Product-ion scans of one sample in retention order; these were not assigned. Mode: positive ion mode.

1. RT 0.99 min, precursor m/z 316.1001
Peak m/z = 136.039, 108.045, 178.049, 154.050, 97.031, 196.055, 85.031, 153.039, 121.026, 137.043
Int. = 100, 37, 33, 30, 14, 12, 11, 8, 7, 7

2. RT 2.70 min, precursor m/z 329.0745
Peak m/z = 293.052, 249.065, 265.058, 311.063, 294.055, 283.066, 266.062, 250.067, 237.060, 221.071
Int. = 100, 47, 36, 29, 23, 19, 14, 13, 12, 11

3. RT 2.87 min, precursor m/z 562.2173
Peak m/z = 187.107, 217.083, 245.078, 188.114, 318.155, 146.098, 104.055, 218.086, 199.074, 225.131
Int. = 100, 56, 18, 10, 8, 7, 7, 7, 6, 6

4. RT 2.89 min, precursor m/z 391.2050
Peak m/z = 230.137, 212.127, 307.167, 355.183, 194.114, 231.142, 184.094, 149.021, 389.171, 128.073
Int. = 100, 28, 27, 25, 20, 16, 16, 15, 13, 11

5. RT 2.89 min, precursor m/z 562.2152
Peak m/z = 187.107, 245.074, 217.079, 181.060, 139.040, 246.083, 249.126, 191.110, 203.079, 84.081
Int. = 100, 40, 22, 11, 10, 9, 8, 8, 7, 6

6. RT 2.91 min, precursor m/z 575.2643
Peak m/z = 186.122, 245.072, 214.116, 217.078, 329.144, 187.126, 156.075, 159.077, 127.088, 181.064
Int. = 100, 43, 39, 28, 22, 22, 17, 15, 14, 12

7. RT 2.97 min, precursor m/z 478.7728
Peak m/z = 217.117, 325.185, 226.117, 129.102, 218.122, 210.163, 394.202, 412.226, 198.121, 453.272
Int. = 100, 34, 26, 20, 12, 8, 8, 7, 7, 7

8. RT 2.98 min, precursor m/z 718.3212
Peak m/z = 302.131, 303.142, 229.121, 274.090, 213.083, 298.139, 403.175, 381.185, 299.147, 400.185
Int. = 100, 27, 19, 18, 16, 16, 16, 13, 12, 11

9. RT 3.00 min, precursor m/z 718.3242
Peak m/z = 302.134, 201.123, 213.087, 298.140, 399.187, 229.117, 403.183, 303.143, 171.076, 202.121
Int. = 100, 24, 22, 21, 13, 12, 11, 8, 8, 7

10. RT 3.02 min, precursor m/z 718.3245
Peak m/z = 302.133, 229.118, 303.136, 201.123, 213.085, 298.139, 399.186, 403.178, 171.076, 316.147
Int. = 100, 22, 17, 17, 15, 14, 14, 13, 7, 6

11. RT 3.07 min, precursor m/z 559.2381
Peak m/z = 279.096, 329.133, 158.097, 214.086, 231.113, 280.097, 299.125, 233.093, 235.106, 283.125
Int. = 100, 69, 28, 24, 22, 16, 14, 12, 11, 10

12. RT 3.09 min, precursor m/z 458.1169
Peak m/z = 337.104, 458.113, 356.085, 308.101, 296.099, 338.079, 374.094, 309.106, 322.083, 355.112
Int. = 100, 81, 78, 57, 56, 53, 51, 42, 42, 40

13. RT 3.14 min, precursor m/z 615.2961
Peak m/z = 215.138, 302.097, 187.072, 158.094, 173.051, 373.163, 274.101, 185.164, 216.139, 202.112
Int. = 100, 42, 22, 18, 18, 17, 15, 11, 11, 10

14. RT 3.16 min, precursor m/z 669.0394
Peak m/z = 235.143, 263.137, 136.074, 344.178, 409.240, 231.127, 264.150, 213.119, 229.156, 137.080
Int. = 100, 49, 47, 40, 13, 13, 12, 11, 10, 10

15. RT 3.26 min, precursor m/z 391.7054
Peak m/z = 136.075, 129.101, 235.142, 226.153, 355.192, 137.077, 166.082, 240.133, 337.184, 258.145
Int. = 100, 38, 25, 18, 13, 8, 5, 5, 5, 5

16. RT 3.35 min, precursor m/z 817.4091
Peak m/z = 440.247, 441.253, 294.185, 817.398, 542.297, 541.290, 538.106, 457.224, 187.074, 296.162
Int. = 100, 26, 12, 12, 12, 9, 8, 7, 6, 6

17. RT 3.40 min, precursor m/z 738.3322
Peak m/z = 244.090, 343.163, 231.098, 216.096, 444.212, 344.164, 738.340, 573.246, 295.122, 245.099
Int. = 100, 48, 39, 33, 32, 24, 17, 13, 13, 12

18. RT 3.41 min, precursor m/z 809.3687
Peak m/z = 244.093, 343.161, 555.238, 426.196, 237.124, 573.251, 444.205, 467.215, 216.098, 231.099
Int. = 100, 53, 30, 29, 29, 26, 23, 19, 18, 17

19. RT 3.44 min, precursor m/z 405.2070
Peak m/z = 120.080, 216.096, 129.101, 244.093, 226.152, 121.082, 103.051, 297.189, 237.115, 90.056
Int. = 100, 17, 11, 11, 10, 9, 8, 7, 7, 6

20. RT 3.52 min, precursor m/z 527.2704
Peak m/z = 187.105, 322.188, 209.102, 188.113, 166.082, 120.078, 299.136, 256.167, 153.061, 178.085
Int. = 100, 20, 20, 11, 10, 9, 9, 8, 8, 7

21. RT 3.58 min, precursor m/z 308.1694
Peak m/z = 201.121, 157.098, 141.101, 167.085, 156.101, 86.096, 185.093, 202.125, 173.126, 184.098
Int. = 100, 39, 32, 29, 26, 21, 21, 15, 15, 10

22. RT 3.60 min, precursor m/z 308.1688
Peak m/z = 201.122, 185.093, 157.096, 167.080, 156.102, 184.108, 140.071, 203.129, 173.126, 86.098
Int. = 100, 46, 26, 24, 22, 20, 13, 12, 11, 11

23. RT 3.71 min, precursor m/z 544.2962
Peak m/z = 201.123, 316.184, 185.090, 157.096, 219.132, 229.152, 317.185, 173.089, 298.171, 86.094
Int. = 100, 72, 66, 64, 50, 24, 16, 13, 13, 11

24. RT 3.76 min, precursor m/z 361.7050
Peak m/z = 180.064, 162.053, 129.100, 181.066, 173.127, 120.084, 226.116, 208.110, 244.126, 86.096
Int. = 100, 60, 30, 21, 21, 20, 16, 9, 9, 8

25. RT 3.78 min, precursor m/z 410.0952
Peak m/z = 374.073, 392.083, 320.062, 375.076, 393.088, 318.088, 330.084, 410.096, 178.051, 290.091
Int. = 100, 58, 25, 24, 16, 15, 15, 14, 14, 12

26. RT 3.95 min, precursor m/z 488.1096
Peak m/z = 336.073, 318.064, 488.105, 367.087, 319.063, 337.073, 263.139, 470.093, 426.110, 452.085
Int. = 100, 63, 35, 17, 14, 13, 12, 12, 11, 11

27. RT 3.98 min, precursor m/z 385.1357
Peak m/z = 349.118, 367.128, 350.116, 156.140, 205.125, 183.145, 351.122, 178.118, 306.126, 321.129
Int. = 100, 83, 28, 22, 21, 14, 13, 11, 10, 10

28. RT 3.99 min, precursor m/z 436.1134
Peak m/z = 400.089, 418.098, 401.090, 419.107, 436.110, 398.075, 372.097, 373.094, 344.098, 233.074
Int. = 100, 71, 26, 24, 16, 9, 9, 6, 6, 5

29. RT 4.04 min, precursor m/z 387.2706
Peak m/z = 205.129, 178.121, 206.130, 349.105, 368.045, 179.121
Int. = 100, 24, 12, 4, 3, 3

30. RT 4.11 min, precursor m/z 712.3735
Peak m/z = 217.119, 261.155, 233.171, 330.182, 120.080, 348.199, 331.184, 272.172, 136.076, 495.252
Int. = 100, 28, 28, 25, 22, 17, 16, 13, 11, 11

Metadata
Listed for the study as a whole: Homo sapiens, Bacteria
Instrument: Orbitrap Fusion
Preparation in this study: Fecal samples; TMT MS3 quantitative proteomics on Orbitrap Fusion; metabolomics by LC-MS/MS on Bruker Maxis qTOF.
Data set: UC Severity Multiomics MSV000082094
